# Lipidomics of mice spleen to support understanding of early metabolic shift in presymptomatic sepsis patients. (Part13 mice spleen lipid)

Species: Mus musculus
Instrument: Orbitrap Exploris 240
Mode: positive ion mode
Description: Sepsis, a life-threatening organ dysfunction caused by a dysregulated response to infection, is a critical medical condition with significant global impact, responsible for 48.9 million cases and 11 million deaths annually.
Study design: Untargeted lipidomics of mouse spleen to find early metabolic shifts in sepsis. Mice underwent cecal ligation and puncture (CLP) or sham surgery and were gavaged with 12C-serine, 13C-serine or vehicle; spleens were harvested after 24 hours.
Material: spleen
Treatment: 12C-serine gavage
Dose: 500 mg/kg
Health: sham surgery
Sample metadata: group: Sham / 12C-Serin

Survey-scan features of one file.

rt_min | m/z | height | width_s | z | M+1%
7.51 | 835.219 | 8.7e5 | 8 | - | -
7.51 | 754.575 | 4.1e5 | 10 | 1 | 43
7.52 | 893.256 | 1.5e6 | 8 | - | -
7.52 | 842.155 | 5.3e5 | 9 | - | -
7.52 | 727.144 | 5.2e5 | 6 | - | -
7.53 | 766.561 | 1.1e6 | 10 | 1 | 55
7.53 | 577.519 | 5.0e5 | 9 | - | -
7.54 | 879.244 | 3.2e6 | 8 | - | -
7.54 | 821.184 | 2.4e6 | 7 | 1 | 42
7.54 | 885.259 | 2.3e6 | 8 | 1 | 39
7.54 | 866.236 | 2.2e6 | 8 | 1 | 62
7.54 | 864.230 | 2.1e6 | 9 | - | -
7.54 | 877.156 | 2.1e6 | 8 | - | -
7.54 | 830.567 | 1.6e6 | 15 | - | -
7.54 | 834.219 | 1.1e6 | 7 | - | -
7.54 | 803.161 | 8.5e5 | 7 | 1 | 37
7.54 | 536.504 | 8.0e5 | 6 | 1 | 30
7.54 | 857.128 | 7.0e5 | 8 | 1 | 74
7.54 | 707.597 | 4.9e5 | 8 | - | -
7.54 | 972.168 | 4.3e5 | 8 | 1 | 87
7.54 | 518.493 | 4.2e5 | 8 | - | -
7.55 | 912.200 | 1.3e6 | 9 | 1 | 88
7.55 | 892.256 | 1.2e6 | 7 | - | -
7.55 | 1061.236 | 8.0e5 | 8 | 1 | 106
7.55 | 880.591 | 7.5e5 | 8 | - | -
7.55 | 818.606 | 7.4e5 | 10 | 1 | 49
7.55 | 850.492 | 5.4e5 | 7 | - | -
7.56 | 834.528 | 1.0e6 | 8 | - | -
7.56 | 802.161 | 9.3e5 | 14 | - | -
7.56 | 841.153 | 7.5e5 | 7 | - | -
7.56 | 843.154 | 5.3e5 | 6 | 1 | 48
7.56 | 846.540 | 5.1e5 | 10 | 1 | 52
7.56 | 729.123 | 5.1e5 | 5 | 1 | 69
7.56 | 714.250 | 4.9e5 | 8 | - | -
7.56 | 728.144 | 4.4e5 | 6 | - | -
7.56 | 879.157 | 4.2e5 | 7 | - | -
7.56 | 774.546 | 4.1e5 | 5 | - | -
7.57 | 878.243 | 2.6e6 | 8 | - | -
7.57 | 865.232 | 2.2e6 | 8 | - | -
7.57 | 892.539 | 4.9e5 | 11 | - | -
